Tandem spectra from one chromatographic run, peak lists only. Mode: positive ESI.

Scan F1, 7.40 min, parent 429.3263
#1 121.0631	816
#2 143.0034	958
#3 167.1196	999
#4 177.1616	979
#5 184.0730	856
#6 187.1452	734
#7 191.1414	816
#8 195.9036	958
#9 209.0080	938
#10 210.9692	754
#11 223.9491	897
#12 249.1859	754
#13 263.1660	754
#14 299.2291	754
#15 311.3016	897
#16 313.1942	775
#17 324.0256	958
#18 335.3109	938
#19 347.1563	856
#20 370.2145	775
#21 396.2731	795
#22 411.4394	836

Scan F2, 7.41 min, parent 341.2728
#1 93.0720	866
#2 104.1067	633
#3 119.0845	550
#4 123.1149	633
#5 125.0592	683
#6 137.0895	883
#7 145.1007	633
#8 154.0970	583
#9 164.9218	650
#10 178.9302	600
#11 180.9513	816
#12 184.0753	699
#13 190.2097	699
#14 192.9553	999
#15 208.1025	733
#16 209.0942	849
#17 209.9066	733
#18 215.0970	716
#19 217.1921	716
#20 256.8980	616
#21 266.1090	633
#22 301.1981	600

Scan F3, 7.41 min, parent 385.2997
#1 98.9749	708
#2 115.0475	833
#3 139.1126	978
#4 157.1060	770
#5 158.1029	874
#6 161.0874	853
#7 173.9916	770
#8 179.1007	916
#9 182.0291	999
#10 184.0730	916
#11 197.1172	729
#12 209.0827	853
#13 212.1301	957
#14 216.9985	729
#15 219.0056	895
#16 223.0251	937
#17 232.1267	999
#18 249.1293	978
#19 265.1424	833
#20 286.3229	874
#21 296.2104	978
#22 336.0473	749

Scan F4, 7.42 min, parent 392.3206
#1 123.0442	280
#2 136.9287	315
#3 150.0230	260
#4 164.0973	280
#5 221.0870	349
#6 225.2764	356
#7 259.1230	246
#8 262.1434	274
#9 262.1781	999
#10 263.1175	329
#11 263.1497	335
#12 275.1487	253
#13 276.1985	588
#14 277.1927	294
#15 295.1768	363
#16 304.2281	287
#17 364.1505	253
#18 374.2309	267
#19 380.9719	287
#20 389.2616	308
#21 390.2776	274
#22 390.3053	253

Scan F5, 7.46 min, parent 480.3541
#1 98.0963	102
#2 98.9879	50
#3 155.0099	85
#4 155.0645	51
#5 173.0190	87
#6 189.1599	50
#7 198.0488	64
#8 210.1201	50
#9 237.1172	58
#10 276.1533	51
#11 279.2411	53
#12 308.3302	999
#13 308.3792	51
#14 309.3359	470
#15 326.3427	259
#16 327.3445	71
#17 353.2009	52
#18 363.0992	52
#19 406.3077	105
#20 407.3095	51
#21 441.2747	56
#22 447.6736	65

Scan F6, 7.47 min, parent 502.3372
#1 120.9646	211
#2 133.0831	163
#3 135.0835	174
#4 146.9985	166
#5 151.1122	174
#6 176.9936	289
#7 179.1460	218
#8 180.1490	159
#9 226.1077	185
#10 231.0939	185
#11 289.1724	204
#12 292.6826	185
#13 293.1560	170
#14 294.1315	163
#15 398.8008	174
#16 407.2474	181
#17 419.1781	166
#18 435.2997	181
#19 441.2826	189
#20 459.2826	999
#21 460.2838	400
#22 485.2965	166

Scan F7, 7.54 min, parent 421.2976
#1 109.1021	396
#2 132.0977	468
#3 133.1015	369
#4 153.0513	396
#5 165.0523	378
#6 177.0822	360
#7 183.0699	360
#8 190.0287	477
#9 195.1077	360
#10 222.9139	396
#11 293.1119	432
#12 297.2048	441
#13 307.1809	369
#14 309.2108	882
#15 328.8912	495
#16 333.2005	360
#17 334.2039	414
#18 340.3262	432
#19 353.1899	423
#20 378.2770	396
#21 403.2709	477
#22 419.2701	999

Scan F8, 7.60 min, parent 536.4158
#1 104.1054	269
#2 130.1227	999
#3 131.1318	257
#4 163.1044	368
#5 192.0753	245
#6 197.0222	269
#7 203.1793	304
#8 210.0908	660
#9 234.1111	257
#10 239.1596	240
#11 261.1100	269
#12 274.1855	240
#13 276.1962	269
#14 292.2298	240
#15 293.2105	245
#16 335.2101	263
#17 337.1866	275
#18 354.9573	245
#19 368.3174	245
#20 405.1935	310
#21 474.3200	269
#22 533.8454	251

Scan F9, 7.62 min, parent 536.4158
#1 77.8771	274
#2 130.1214	999
#3 166.0047	240
#4 184.0741	245
#5 210.0842	251
#6 249.1858	308
#7 265.1877	263
#8 268.8759	257
#9 276.0904	251
#10 311.1089	268
#11 322.1688	274
#12 362.2516	263
#13 413.2717	257
#14 415.9935	325
#15 421.3201	251
#16 424.2759	348
#17 426.3024	285
#18 447.2946	240
#19 471.8256	251
#20 475.3098	257
#21 487.3901	240
#22 533.2661	308

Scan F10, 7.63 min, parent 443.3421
#1 107.0845	769
#2 121.1047	845
#3 135.1205	826
#4 226.1376	769
#5 226.9224	999
#6 237.2030	807
#7 258.0956	864
#8 259.1070	788
#9 263.1272	941
#10 263.1788	749
#11 269.1501	922
#12 275.0860	941
#13 277.1364	769
#14 291.1047	884
#15 311.2914	788
#16 325.1048	826
#17 333.2220	979
#18 349.1690	999
#19 379.8810	922
#20 386.0896	807
#21 389.3070	979
#22 397.2363	807

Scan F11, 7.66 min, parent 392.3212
#1 115.0559	200
#2 121.1134	178
#3 126.9694	213
#4 149.0254	311
#5 164.0992	186
#6 165.1084	191
#7 167.0654	209
#8 178.0855	231
#9 203.1139	200
#10 221.0898	271
#11 262.1796	413
#12 262.2141	178
#13 264.1967	200
#14 267.1193	209
#15 276.1941	999
#16 277.2031	182
#17 305.1659	209
#18 305.2285	186
#19 332.1981	218
#20 333.2777	182
#21 365.2563	204
#22 392.3207	195

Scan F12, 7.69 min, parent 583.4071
#1 108.0837	562
#2 173.1396	437
#3 187.1562	437
#4 203.1795	448
#5 207.0675	541
#6 215.1439	510
#7 223.1488	448
#8 287.1658	624
#9 292.7714	520
#10 302.2193	479
#11 304.1729	489
#12 339.7098	458
#13 385.1910	479
#14 387.2484	489
#15 406.1921	489
#16 460.3879	489
#17 484.8674	468
#18 500.3142	468
#19 563.1675	479
#20 580.2658	635
#21 581.3331	656
#22 583.3989	999

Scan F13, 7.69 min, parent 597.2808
#1 121.1004	319
#2 122.1012	383
#3 133.0947	305
#4 145.1057	404
#5 163.1071	298
#6 189.1628	347
#7 235.0959	319
#8 239.1230	305
#9 268.1293	319
#10 287.3209	326
#11 302.2217	340
#12 323.1451	312
#13 356.8914	347
#14 383.7042	347
#15 420.3406	347
#16 431.3186	340
#17 453.1779	319
#18 504.2513	340
#19 516.3380	312
#20 553.2786	999
#21 554.2867	432
#22 579.2723	588

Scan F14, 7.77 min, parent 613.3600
#1 75.9641	508
#2 111.0818	431
#3 121.1180	431
#4 132.9914	448
#5 184.0624	370
#6 195.1162	517
#7 210.1002	413
#8 229.1528	388
#9 262.1778	405
#10 265.1039	370
#11 276.1437	396
#12 291.2173	439
#13 297.1673	396
#14 310.6882	370
#15 334.0078	370
#16 373.2156	379
#17 374.3071	999
#18 376.3211	439
#19 388.2519	551
#20 523.2900	439
#21 553.3335	689
#22 584.3965	448

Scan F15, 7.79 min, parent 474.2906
#1 82.9740	293
#2 98.0346	321
#3 116.0487	328
#4 121.0608	286
#5 121.1068	280
#6 167.0809	419
#7 174.1305	272
#8 181.1172	349
#9 202.1232	999
#10 207.1789	349
#11 220.1302	489
#12 223.0533	314
#13 226.9433	272
#14 291.2404	328
#15 339.2765	307
#16 342.8455	321
#17 344.1993	300
#18 361.2393	356
#19 362.1427	321
#20 385.2725	286
#21 414.2659	293
#22 416.2973	280

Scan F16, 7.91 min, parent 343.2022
#1 93.0701	527
#2 105.0032	484
#3 119.0178	548
#4 131.0893	698
#5 132.0131	612
#6 139.0048	484
#7 159.1207	484
#8 162.0691	602
#9 166.0484	527
#10 169.0238	484
#11 178.0263	505
#12 179.1087	473
#13 185.0490	473
#14 187.0417	935
#15 193.0535	548
#16 205.0580	999
#17 215.1205	494
#18 219.0705	752
#19 225.0137	484
#20 229.0622	537
#21 245.0824	516
#22 337.2014	484

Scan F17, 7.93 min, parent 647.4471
#1 194.8741	87
#2 209.1316	93
#3 288.9253	91
#4 290.1818	93
#5 296.1898	87
#6 323.1197	89
#7 328.2119	87
#8 337.1135	87
#9 340.2378	101
#10 343.1927	999
#11 344.2005	272
#12 359.2033	89
#13 361.2047	387
#14 362.2215	115
#15 365.1515	87
#16 367.1265	131
#17 378.3347	87
#18 394.0771	101
#19 507.2781	91
#20 586.3975	89
#21 643.4520	95
#22 645.4380	147

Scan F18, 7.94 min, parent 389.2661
#1 97.0616	89
#2 119.0872	161
#3 123.1193	83
#4 133.1014	103
#5 136.0777	120
#6 149.0235	221
#7 153.0203	89
#8 163.0764	81
#9 174.1150	110
#10 184.1269	93
#11 193.0862	81
#12 199.8060	85
#13 211.0674	99
#14 221.1521	101
#15 289.2569	87
#16 295.1221	89
#17 317.2045	85
#18 329.1183	99
#19 343.1946	999
#20 344.1978	194
#21 387.1383	89
#22 387.2435	95

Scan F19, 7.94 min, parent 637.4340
#1 151.1463	307
#2 153.0166	307
#3 194.0913	384
#4 295.1638	999
#5 296.1747	342
#6 307.1532	454
#7 309.1857	363
#8 322.2114	314
#9 343.1928	719
#10 347.2523	342
#11 353.2720	538
#12 358.1929	328
#13 367.1943	314
#14 469.3102	475
#15 489.7741	398
#16 534.3417	328
#17 545.3645	678
#18 546.3410	419
#19 546.3815	510
#20 611.3787	342
#21 622.2930	321
#22 634.4263	342

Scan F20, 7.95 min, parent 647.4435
#1 165.9149	74
#2 197.1114	79
#3 299.9798	96
#4 300.1591	77
#5 302.1416	93
#6 342.8455	85
#7 343.1942	999
#8 344.1971	223
#9 344.3839	83
#10 345.1923	102
#11 346.2283	89
#12 348.7077	104
#13 349.2221	128
#14 361.2061	170
#15 363.2848	89
#16 389.3067	83
#17 393.2791	89
#18 439.1738	91
#19 463.2185	93
#20 528.1122	81
#21 645.4067	81
#22 645.4530	85

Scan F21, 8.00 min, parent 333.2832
#1 95.0874	43
#2 109.1020	82
#3 110.1022	45
#4 119.0308	53
#5 130.0764	42
#6 133.9363	59
#7 134.1114	46
#8 139.9332	41
#9 140.9214	55
#10 147.0830	45
#11 150.0939	92
#12 151.1025	42
#13 171.0325	48
#14 178.1245	67
#15 182.1216	46
#16 191.0727	50
#17 195.0851	124
#18 224.1280	999
#19 225.1301	55
#20 257.0991	53
#21 265.1165	48
#22 331.2114	64

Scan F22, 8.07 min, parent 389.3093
#1 106.0654	127
#2 135.1159	113
#3 137.1081	111
#4 149.0203	122
#5 167.0732	116
#6 169.0833	122
#7 183.0321	116
#8 191.0533	172
#9 202.9807	141
#10 205.0617	136
#11 271.1062	122
#12 271.7358	122
#13 278.2674	113
#14 317.1514	113
#15 333.1867	166
#16 336.2955	119
#17 343.1933	999
#18 344.1970	434
#19 345.2099	213
#20 362.2019	177
#21 375.2441	130
#22 389.3088	210

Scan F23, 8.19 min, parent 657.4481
#1 95.0933	220
#2 117.0867	211
#3 233.2168	215
#4 267.1224	999
#5 269.1242	235
#6 277.1101	255
#7 323.1843	519
#8 324.1909	573
#9 345.1273	235
#10 366.3113	250
#11 375.1944	245
#12 415.1738	401
#13 433.1839	289
#14 471.2351	260
#15 471.3117	215
#16 478.2200	250
#17 527.2825	215
#18 527.3202	215
#19 538.5283	235
#20 553.3674	289
#21 583.3958	245
#22 655.3798	338

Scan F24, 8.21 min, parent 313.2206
#1 91.0574	327
#2 99.0443	999
#3 109.1041	655
#4 111.1195	336
#5 127.0403	579
#6 129.0480	311
#7 135.0720	319
#8 138.1005	311
#9 139.0705	285
#10 139.1080	319
#11 144.0861	269
#12 169.0187	445
#13 183.0969	403
#14 185.1304	361
#15 187.1071	344
#16 192.1472	336
#17 208.0711	403
#18 212.0344	277
#19 251.1188	336
#20 254.2097	302
#21 256.0535	428
#22 269.1600	344

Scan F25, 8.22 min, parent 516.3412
#1 90.9757	319
#2 115.0518	326
#3 147.0734	326
#4 195.0605	305
#5 198.0349	388
#6 198.0853	312
#7 213.0732	368
#8 221.1108	312
#9 230.1226	396
#10 248.1276	999
#11 259.1296	375
#12 261.0587	333
#13 317.1717	402
#14 331.2995	312
#15 344.1972	347
#16 357.1470	319
#17 405.2037	319
#18 405.2331	347
#19 405.2963	382
#20 456.3002	507
#21 457.2458	319
#22 474.4495	326

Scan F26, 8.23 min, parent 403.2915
#1 109.0667	569
#2 121.1026	553
#3 126.0649	569
#4 153.0218	553
#5 166.0639	814
#6 176.1459	553
#7 214.8666	569
#8 225.1661	968
#9 256.8312	614
#10 275.1555	814
#11 277.1830	814
#12 299.2258	661
#13 310.7757	661
#14 313.1943	599
#15 319.2037	645
#16 332.2203	630
#17 341.1896	676
#18 345.2074	907
#19 346.2130	999
#20 359.3244	676
#21 363.2816	553
#22 401.2957	584

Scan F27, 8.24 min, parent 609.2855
#1 111.1195	619
#2 135.0050	619
#3 151.1344	690
#4 200.0370	690
#5 207.1506	647
#6 211.1457	662
#7 221.1079	662
#8 255.1276	873
#9 262.1339	704
#10 280.9000	619
#11 287.1488	577
#12 335.2272	577
#13 345.2308	563
#14 466.3773	647
#15 478.3897	605
#16 496.3067	690
#17 527.3130	619
#18 529.7930	605
#19 559.2250	647
#20 559.2695	633
#21 592.2717	619
#22 607.3889	999

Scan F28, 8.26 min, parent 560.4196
#1 65.0717	252
#2 104.1075	270
#3 137.0826	293
#4 140.9923	234
#5 159.9729	252
#6 213.1110	238
#7 220.9393	211
#8 249.1044	229
#9 263.1274	302
#10 267.1101	220
#11 288.9148	206
#12 305.1351	243
#13 330.1630	252
#14 335.2162	206
#15 374.2158	211
#16 410.3140	211
#17 449.2502	215
#18 475.2953	261
#19 501.3373	999
#20 502.3333	293
#21 503.3370	307
#22 558.3883	280

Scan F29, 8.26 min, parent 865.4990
#1 130.0810	258
#2 216.9195	231
#3 220.1648	306
#4 238.1728	242
#5 365.1694	215
#6 366.6999	247
#7 376.3132	226
#8 418.9135	263
#9 444.2107	247
#10 448.3016	274
#11 464.0549	263
#12 511.1860	210
#13 515.2937	258
#14 516.3243	220
#15 533.2620	231
#16 553.2493	999
#17 553.3392	247
#18 554.1401	215
#19 563.8478	210
#20 591.1370	226
#21 804.7672	215
#22 854.6671	258

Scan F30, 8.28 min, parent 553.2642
#1 135.1159	534
#2 137.1268	435
#3 158.9650	455
#4 167.1042	445
#5 205.1131	544
#6 226.1855	544
#7 227.9700	524
#8 250.1545	396
#9 251.1250	396
#10 270.2484	406
#11 276.1602	416
#12 281.1396	406
#13 283.3101	455
#14 291.1354	416
#15 335.2175	702
#16 356.0607	504
#17 373.1460	465
#18 395.1724	485
#19 419.1822	554
#20 503.3457	465
#21 551.3399	465
#22 553.2582	999

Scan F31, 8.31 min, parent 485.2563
#1 101.1310	516
#2 109.1187	387
#3 150.0474	443
#4 155.0175	411
#5 171.0917	475
#6 228.0542	814
#7 247.2011	427
#8 313.1527	459
#9 315.1656	548
#10 316.1811	395
#11 331.2306	403
#12 347.1453	637
#13 348.1417	403
#14 349.2026	395
#15 351.2246	588
#16 373.1383	379
#17 407.8783	403
#18 482.3460	483
#19 482.5282	741
#20 482.8255	370
#21 483.5327	999
#22 485.2536	604

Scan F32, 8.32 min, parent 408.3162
#1 108.0423	329
#2 109.0979	310
#3 113.0009	563
#4 123.0464	386
#5 150.0911	272
#6 150.1254	266
#7 159.1608	335
#8 176.1004	266
#9 177.1113	278
#10 181.0531	569
#11 192.1361	285
#12 194.1192	266
#13 195.1049	291
#14 206.1532	303
#15 221.1771	341
#16 224.9122	335
#17 233.1346	310
#18 250.1772	999
#19 267.1230	272
#20 267.1816	303
#21 295.1496	272
#22 335.1778	303

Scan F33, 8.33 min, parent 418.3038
#1 86.0737	914
#2 100.0829	626
#3 111.0460	576
#4 121.1047	897
#5 125.0615	999
#6 137.0942	576
#7 139.0751	829
#8 139.9614	694
#9 163.1274	965
#10 171.0611	677
#11 202.1140	863
#12 234.0076	626
#13 245.0996	813
#14 265.2105	694
#15 309.1427	677
#16 331.2115	745
#17 350.2783	576
#18 351.2288	660
#19 352.2216	829
#20 361.2358	779
#21 362.0230	711
#22 416.2859	795

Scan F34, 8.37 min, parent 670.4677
#1 117.0953	676
#2 215.1205	447
#3 215.1468	541
#4 224.1369	707
#5 226.1796	458
#6 233.1829	541
#7 244.1690	447
#8 254.1399	687
#9 302.2078	500
#10 322.1941	572
#11 356.8463	458
#12 362.3262	458
#13 375.1866	510
#14 383.2209	468
#15 426.4589	593
#16 485.7442	999
#17 513.1769	500
#18 521.6292	468
#19 555.6826	572
#20 591.0692	458
#21 667.4330	770
#22 668.4335	614

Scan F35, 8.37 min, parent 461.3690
#1 123.0465	577
#2 135.0512	565
#3 149.1279	529
#4 183.0780	493
#5 193.0849	505
#6 200.1073	481
#7 256.1618	807
#8 293.0915	589
#9 333.1678	493
#10 343.2036	686
#11 347.1787	577
#12 347.7278	577
#13 351.1730	710
#14 361.2322	698
#15 362.1179	638
#16 373.3371	999
#17 375.1943	553
#18 396.2297	565
#19 401.3090	505
#20 418.1684	493
#21 440.3223	517
#22 443.3569	903

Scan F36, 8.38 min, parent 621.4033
#1 108.0837	694
#2 151.0683	611
#3 190.8527	611
#4 193.1445	611
#5 221.0132	819
#6 233.1256	930
#7 235.1020	569
#8 235.1264	777
#9 301.2122	625
#10 301.2502	791
#11 305.0968	597
#12 321.2017	583
#13 344.1075	680
#14 347.1416	597
#15 359.2527	749
#16 365.2150	597
#17 385.2691	625
#18 395.2359	597
#19 417.3386	597
#20 561.4212	625
#21 563.3419	999
#22 564.3542	652

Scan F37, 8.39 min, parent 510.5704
#1 104.1035	691
#2 114.1250	410
#3 121.1047	418
#4 171.0950	427
#5 184.0730	615
#6 242.2785	376
#7 249.1348	376
#8 258.2831	709
#9 261.1551	384
#10 266.1350	538
#11 282.3206	563
#12 287.3174	401
#13 327.3300	461
#14 416.2047	401
#15 419.2882	393
#16 431.3927	427
#17 492.5501	999
#18 493.5546	623
#19 494.5586	384
#20 507.3233	521
#21 508.3252	384
#22 508.4131	393

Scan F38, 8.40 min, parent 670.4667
#1 117.0371	762
#2 117.0888	762
#3 173.1342	677
#4 197.1312	728
#5 238.2065	677
#6 241.9162	644
#7 243.1250	762
#8 283.1526	999
#9 291.1693	779
#10 307.1721	762
#11 322.1725	728
#12 329.1582	728
#13 331.1364	728
#14 339.1530	847
#15 374.1309	847
#16 399.1746	660
#17 422.0027	931
#18 454.7211	712
#19 485.2484	660
#20 497.1004	694
#21 502.1586	694
#22 603.4074	762

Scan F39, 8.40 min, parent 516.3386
#1 137.0569	248
#2 149.0787	306
#3 151.0378	277
#4 177.0795	243
#5 195.0609	243
#6 202.1233	693
#7 211.0993	318
#8 218.0289	289
#9 230.1177	358
#10 248.1259	999
#11 279.1713	266
#12 320.2320	248
#13 330.1375	283
#14 344.1848	445
#15 345.2099	468
#16 371.2300	248
#17 404.2008	347
#18 417.1594	260
#19 451.2856	277
#20 456.3026	289
#21 499.3766	260
#22 513.3262	254

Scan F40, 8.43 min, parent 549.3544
#1 161.1404	687
#2 208.1513	661
#3 219.1204	674
#4 250.1040	635
#5 276.1639	959
#6 278.1910	597
#7 305.2147	610
#8 306.9767	648
#9 322.1739	791
#10 327.6756	752
#11 354.6910	674
#12 377.1891	999
#13 378.2389	648
#14 437.2159	933
#15 439.2491	610
#16 469.4076	713
#17 481.3714	661
#18 489.3205	830
#19 489.3364	791
#20 521.1151	661
#21 546.4280	610
#22 547.3621	791

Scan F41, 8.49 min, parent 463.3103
#1 123.0841	534
#2 125.0215	639
#3 149.0982	616
#4 189.0506	534
#5 191.0728	569
#6 193.1279	558
#7 195.0967	546
#8 237.0653	558
#9 243.1438	616
#10 293.1699	836
#11 295.1931	766
#12 299.0193	662
#13 306.2090	534
#14 315.1876	569
#15 323.1426	627
#16 335.1819	592
#17 351.1736	790
#18 369.7362	581
#19 425.1447	755
#20 437.1581	581
#21 461.2924	813
#22 461.3577	999

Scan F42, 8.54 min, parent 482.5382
#1 95.0933	776
#2 121.0982	855
#3 135.0420	552
#4 149.1104	618
#5 163.1412	749
#6 170.0164	618
#7 181.0907	631
#8 198.0266	565
#9 212.0577	736
#10 226.2516	999
#11 230.2416	657
#12 254.2834	723
#13 255.2898	736
#14 258.2851	578
#15 267.1720	605
#16 282.3142	657
#17 302.2217	802
#18 315.1552	920
#19 316.1778	565
#20 371.2221	894
#21 433.3546	592
#22 464.5199	697

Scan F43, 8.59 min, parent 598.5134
#1 77.0746	410
#2 119.0892	350
#3 131.0906	350
#4 145.1054	522
#5 159.1079	358
#6 193.0943	395
#7 221.1519	440
#8 222.8897	388
#9 233.1647	462
#10 239.2398	350
#11 245.1554	388
#12 249.0976	403
#13 255.2543	432
#14 261.1580	388
#15 283.1889	999
#16 283.2326	358
#17 286.3081	365
#18 315.1234	350
#19 340.2779	380
#20 347.2522	373
#21 460.4254	373
#22 596.4053	403

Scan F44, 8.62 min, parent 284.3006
#1 51.9107	331
#2 93.0663	398
#3 94.9575	346
#4 100.0730	278
#5 102.0895	999
#6 106.0716	331
#7 111.0807	293
#8 116.1077	331
#9 121.0676	270
#10 122.0990	323
#11 149.1298	323
#12 152.1417	383
#13 158.1581	353
#14 164.9475	263
#15 169.0731	458
#16 174.0915	361
#17 177.0637	300
#18 177.1564	300
#19 185.1169	278
#20 191.1828	338
#21 201.1222	263
#22 268.1945	286

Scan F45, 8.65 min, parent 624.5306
#1 97.0694	477
#2 137.0964	643
#3 158.9649	488
#4 163.1451	588
#5 166.0919	611
#6 167.1118	655
#7 197.1506	488
#8 247.2510	622
#9 277.1827	500
#10 283.1089	533
#11 283.1865	999
#12 284.1782	522
#13 302.1348	677
#14 308.2088	544
#15 320.1421	510
#16 333.3055	577
#17 340.1790	544
#18 464.2902	500
#19 547.5065	577
#20 579.4359	488
#21 590.8266	488
#22 621.4224	522

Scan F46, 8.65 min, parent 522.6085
#1 144.9880	864
#2 165.0828	903
#3 169.0910	807
#4 175.1117	749
#5 206.1261	749
#6 219.1086	730
#7 233.2348	826
#8 236.1266	922
#9 250.8694	999
#10 278.1710	903
#11 305.2181	730
#12 333.2219	884
#13 350.0396	730
#14 417.3218	768
#15 423.3528	845
#16 464.5089	768
#17 480.2716	788
#18 502.3278	845
#19 519.3931	807
#20 520.5381	768
#21 520.5745	903
#22 520.8243	807

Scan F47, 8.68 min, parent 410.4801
#1 109.0520	896
#2 113.0558	741
#3 134.0929	706
#4 135.0840	758
#5 137.0975	689
#6 149.1174	810
#7 151.1464	810
#8 181.0770	689
#9 187.2240	689
#10 193.0861	672
#11 199.1060	758
#12 209.1459	741
#13 214.2573	706
#14 215.1195	999
#15 225.1508	758
#16 256.0436	758
#17 271.1225	689
#18 279.1611	672
#19 280.3062	706
#20 323.2198	723
#21 390.3796	723
#22 408.4610	706

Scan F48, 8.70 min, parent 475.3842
#1 93.0759	338
#2 116.0552	361
#3 123.0774	338
#4 164.9219	338
#5 165.0881	353
#6 173.1343	323
#7 185.0329	338
#8 185.1358	338
#9 191.0645	407
#10 251.0526	346
#11 258.1726	338
#12 262.1597	369
#13 267.0451	330
#14 271.0671	323
#15 297.1740	353
#16 304.2249	346
#17 345.1790	323
#18 347.1357	446
#19 446.3988	338
#20 459.8840	346
#21 473.3969	991
#22 475.3781	999

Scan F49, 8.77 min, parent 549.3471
#1 105.0716	209
#2 133.0618	218
#3 135.1137	204
#4 149.9549	204
#5 161.0623	262
#6 183.0642	364
#7 207.0657	413
#8 211.0994	235
#9 225.0732	497
#10 229.0502	253
#11 246.8728	222
#12 248.1096	284
#13 379.2105	289
#14 434.2526	204
#15 438.2000	213
#16 489.3195	471
#17 490.3228	302
#18 490.3501	231
#19 546.3440	222
#20 546.5017	209
#21 547.3445	302
#22 549.3400	999

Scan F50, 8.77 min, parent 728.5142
#1 133.0848	744
#2 144.0765	500
#3 157.1161	999
#4 166.1254	509
#5 186.1190	537
#6 199.0979	453
#7 200.1271	500
#8 217.1101	603
#9 233.1742	453
#10 255.1074	453
#11 277.1830	462
#12 283.1227	453
#13 287.9588	660
#14 295.1518	481
#15 315.8734	546
#16 319.6982	500
#17 375.8731	481
#18 385.2478	575
#19 389.2591	453
#20 400.2372	462
#21 441.9023	453
#22 511.6541	462

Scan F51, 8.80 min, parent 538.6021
#1 50.9331	234
#2 123.0488	176
#3 123.1151	180
#4 139.1176	207
#5 151.1149	203
#6 174.1337	226
#7 210.0252	215
#8 213.0687	195
#9 220.0647	207
#10 258.1281	176
#11 282.3182	191
#12 311.2112	180
#13 323.1239	207
#14 375.3273	191
#15 398.7697	203
#16 442.0702	176
#17 462.3719	180
#18 475.3131	219
#19 495.2623	999
#20 516.8948	203
#21 536.4155	187
#22 536.6002	878

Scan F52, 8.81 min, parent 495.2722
#1 107.0847	137
#2 116.0576	149
#3 117.0524	134
#4 131.1663	128
#5 133.1041	180
#6 189.0208	149
#7 224.9127	168
#8 233.1382	131
#9 252.0758	195
#10 268.0417	134
#11 270.7400	125
#12 280.1304	140
#13 289.0952	146
#14 294.2823	140
#15 325.1595	128
#16 351.1848	128
#17 363.2101	177
#18 391.2897	125
#19 433.1937	134
#20 451.3712	165
#21 463.2671	174
#22 495.2654	999

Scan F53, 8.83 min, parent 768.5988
#1 58.8892	147
#2 74.8752	170
#3 139.1106	150
#4 145.0987	132
#5 155.1046	129
#6 183.9033	135
#7 184.0743	999
#8 184.1053	129
#9 185.0797	153
#10 199.1010	168
#11 201.1564	129
#12 221.1379	135
#13 226.9476	132
#14 226.9979	132
#15 241.1914	132
#16 281.2041	129
#17 289.1822	141
#18 375.1718	126
#19 383.2232	129
#20 447.3336	132
#21 681.4339	153
#22 765.5046	132

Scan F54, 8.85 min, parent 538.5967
#1 96.0918	301
#2 97.1148	390
#3 109.1023	547
#4 129.0550	349
#5 158.9604	342
#6 180.0800	308
#7 211.0998	315
#8 235.1330	322
#9 235.1696	315
#10 254.2832	342
#11 270.3145	479
#12 304.1248	329
#13 311.1519	363
#14 349.2109	342
#15 351.1999	376
#16 427.3275	383
#17 464.3089	342
#18 475.2963	376
#19 495.2733	493
#20 536.6060	999
#21 536.8080	356
#22 538.5900	766

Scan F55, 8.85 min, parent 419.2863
#1 84.0274	265
#2 99.0802	279
#3 149.0250	510
#4 158.9679	360
#5 203.1004	272
#6 226.9501	272
#7 241.1219	320
#8 247.1674	306
#9 249.1143	313
#10 261.1687	326
#11 301.2163	306
#12 305.1983	265
#13 307.2079	306
#14 322.1412	258
#15 331.2169	292
#16 357.3058	306
#17 360.2992	374
#18 374.2702	992
#19 377.1948	326
#20 392.2859	292
#21 417.2840	999
#22 417.3336	292

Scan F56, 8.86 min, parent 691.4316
#1 123.0929	168
#2 131.0727	183
#3 158.9653	172
#4 184.0705	168
#5 193.0837	172
#6 216.9225	156
#7 217.1219	172
#8 278.1781	160
#9 291.1221	210
#10 307.0992	187
#11 313.3812	195
#12 320.2074	164
#13 334.1641	160
#14 337.0336	168
#15 358.3073	999
#16 359.3131	267
#17 377.2057	195
#18 382.8899	195
#19 441.0829	175
#20 446.1846	172
#21 500.1852	172
#22 549.4277	179

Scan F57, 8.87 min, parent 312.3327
#1 95.0894	483
#2 102.1162	500
#3 113.0962	532
#4 123.0444	516
#5 124.0398	483
#6 125.0950	177
#7 147.1097	790
#8 157.0613	548
#9 163.1097	709
#10 180.8926	999
#11 182.0911	145
#12 183.0620	532
#13 185.0466	596
#14 185.0764	757
#15 189.1573	532
#16 197.0839	709
#17 229.1136	435
#18 237.1144	596
#19 259.2387	580
#20 278.2810	564
#21 310.2007	532

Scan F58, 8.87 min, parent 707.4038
#1 144.0790	640
#2 188.1049	743
#3 226.9497	525
#4 237.0746	525
#5 252.0913	525
#6 269.0133	525
#7 296.1457	525
#8 301.2089	525
#9 326.1935	602
#10 346.1658	999
#11 368.9139	525
#12 373.3079	730
#13 377.2792	551
#14 383.2132	538
#15 388.8638	615
#16 398.2252	602
#17 410.4633	602
#18 444.8655	602
#19 573.4302	538
#20 701.5720	615
#21 703.4288	538
#22 704.4639	833

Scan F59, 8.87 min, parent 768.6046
#1 127.0436	86
#2 169.0861	79
#3 184.0515	84
#4 184.0723	999
#5 189.1683	90
#6 203.1540	110
#7 221.1553	81
#8 228.0784	90
#9 259.2163	79
#10 278.1383	99
#11 293.2143	93
#12 305.1873	79
#13 362.3605	90
#14 362.9240	106
#15 370.7051	117
#16 389.2525	86
#17 396.4042	81
#18 461.2833	90
#19 480.9355	99
#20 492.8412	81
#21 653.1879	81
#22 768.5934	145

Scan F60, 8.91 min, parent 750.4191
#1 159.9677	220
#2 181.0850	240
#3 221.1254	210
#4 294.9579	305
#5 317.1761	255
#6 326.7862	225
#7 337.2303	270
#8 341.2627	225
#9 380.3115	220
#10 408.9156	230
#11 415.2020	215
#12 446.3687	240
#13 458.8127	205
#14 557.8374	215
#15 681.0422	295
#16 682.4089	255
#17 688.5107	255
#18 709.3794	999
#19 710.3779	704
#20 711.3745	664
#21 712.3997	575
#22 747.5948	260

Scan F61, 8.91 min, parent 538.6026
#1 113.0854	210
#2 149.1320	201
#3 181.1252	192
#4 187.1096	255
#5 229.1584	192
#6 230.8154	196
#7 235.0956	219
#8 282.3143	205
#9 286.3111	228
#10 321.1691	224
#11 331.2143	224
#12 349.0907	228
#13 363.2431	269
#14 365.1346	219
#15 399.1981	214
#16 409.2699	319
#17 433.4451	196
#18 507.5424	283
#19 535.9948	201
#20 536.3662	201
#21 536.6065	999
#22 536.6677	237

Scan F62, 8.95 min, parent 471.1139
#1 101.0629	146
#2 116.0529	774
#3 117.0587	155
#4 121.0719	161
#5 121.1004	149
#6 151.1514	138
#7 165.1648	155
#8 166.1638	129
#9 169.1610	138
#10 172.1154	999
#11 173.1165	208
#12 174.1256	129
#13 199.0304	138
#14 212.0865	135
#15 217.1042	138
#16 263.1337	129
#17 286.0293	173
#18 294.3159	126
#19 306.0883	129
#20 336.3248	126
#21 388.7576	141
#22 423.2343	141

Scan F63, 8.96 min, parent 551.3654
#1 151.1612	172
#2 161.0622	198
#3 165.0522	194
#4 167.0733	324
#5 181.0783	194
#6 183.0602	254
#7 185.0814	294
#8 193.0780	190
#9 207.0699	239
#10 225.0759	753
#11 237.1203	172
#12 277.1799	172
#13 281.1362	269
#14 321.1623	172
#15 461.3746	198
#16 481.2579	198
#17 489.3146	451
#18 492.3394	216
#19 492.5447	324
#20 548.3623	254
#21 548.4271	269
#22 549.3406	999

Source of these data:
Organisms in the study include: Acropora, Porites
MS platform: maXis
Setting: Vostok island
Material: coral or algae tissue disc
Method: maXis qTOF positive mode
Transect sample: C
Extract: 70% methanol
Study: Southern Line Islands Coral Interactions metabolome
